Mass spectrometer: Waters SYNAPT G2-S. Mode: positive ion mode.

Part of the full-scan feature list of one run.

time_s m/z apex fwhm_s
522 788.477 1.9e4 6
522 793.432 1.8e4 6
522 832.503 1.1e4 5
522 837.459 1.0e4 5
522 809.407 1.0e4 6
522 853.432 6.3e3 5
522 408.211 6.1e3 6
522 430.224 5.8e3 6
522 449.758 5.5e3 5
522 427.746 5.4e3 5
522 471.773 5.2e3 6
522 876.529 4.8e3 6
522 881.484 4.7e3 6
522 452.236 4.7e3 6
522 771.450 4.2e3 6
522 105.070 4.1e3 7
522 474.250 4.1e3 6
522 447.198 3.7e3 45
522 438.209 3.3e3 7
522 897.458 3.2e3 6
522 460.224 2.7e3 6
523 744.450 1.8e4 5
523 749.407 1.8e4 6
523 700.425 1.1e4 5
523 705.380 1.0e4 5
523 765.380 9.2e3 6
523 656.398 7.5e3 5
523 661.354 7.4e3 5
523 617.328 5.3e3 6
523 721.354 5.1e3 5
523 612.372 4.8e3 6
523 727.425 4.2e3 6
523 677.328 3.8e3 5
523 683.399 2.9e3 9
523 573.302 2.9e3 6
525 285.202 1.1e4 5
526 219.174 2.7e4 4
526 463.170 5.6e3 48
527 406.171 4.6e3 65
527 467.167 3.0e3 77
528 337.235 1.2e4 7
528 288.252 8.6e3 5
528 293.208 7.0e3 7
528 167.070 6.4e3 5
528 353.208 5.4e3 7
528 310.235 4.9e3 5
528 191.179 2.8e3 7
531 381.258 3.3e3 6
532 337.103 3.3e4 6
532 253.141 5.1e3 6
532 353.078 4.5e3 4
532 149.060 3.6e3 6
535 465.170 6.6e3 76
535 279.232 5.1e3 5
537 402.357 1.0e4 5
537 332.330 3.1e3 5
538 359.239 6.7e3 5
541 284.330 6.3e3 5
542 430.887 3.5e3 4
542 432.885 2.7e3 4
544 241.177 6.8e4 4
546 326.377 5.5e3 5
548 200.201 5.6e3 5
551 327.078 4.0e3 4
555 437.312 9.4e3 6
555 399.356 9.2e3 6
555 296.294 7.2e3 6
555 421.339 5.2e3 5
557 289.154 2.0e4 5
557 267.171 4.7e3 4
558 235.169 8.7e3 6
558 430.388 7.9e3 5
559 161.096 1.4e4 4
559 249.185 9.4e3 4
559 219.174 3.6e3 4
559 204.138 2.8e3 4
561 699.907 3.0e3 6
562 655.881 4.5e3 6
562 677.894 3.7e3 5
562 653.404 3.4e3 7
562 666.346 2.6e3 6
563 315.156 1.1e4 7
563 633.868 4.8e3 6
563 611.855 4.6e3 6
563 631.391 2.9e3 6
563 614.333 2.7e3 5
563 636.347 2.6e3 6
564 149.023 1.3e4 7
564 589.842 3.9e3 6
564 622.320 2.8e3 6
564 567.829 2.6e3 6
564 587.366 2.6e3 5
566 377.205 3.0e3 4
566 355.224 2.9e3 4
567 365.135 2.8e4 6
567 381.109 8.2e3 6
568 892.540 3.4e3 5
568 913.469 2.7e3 7
569 269.208 5.3e3 5
569 848.514 4.6e3 6
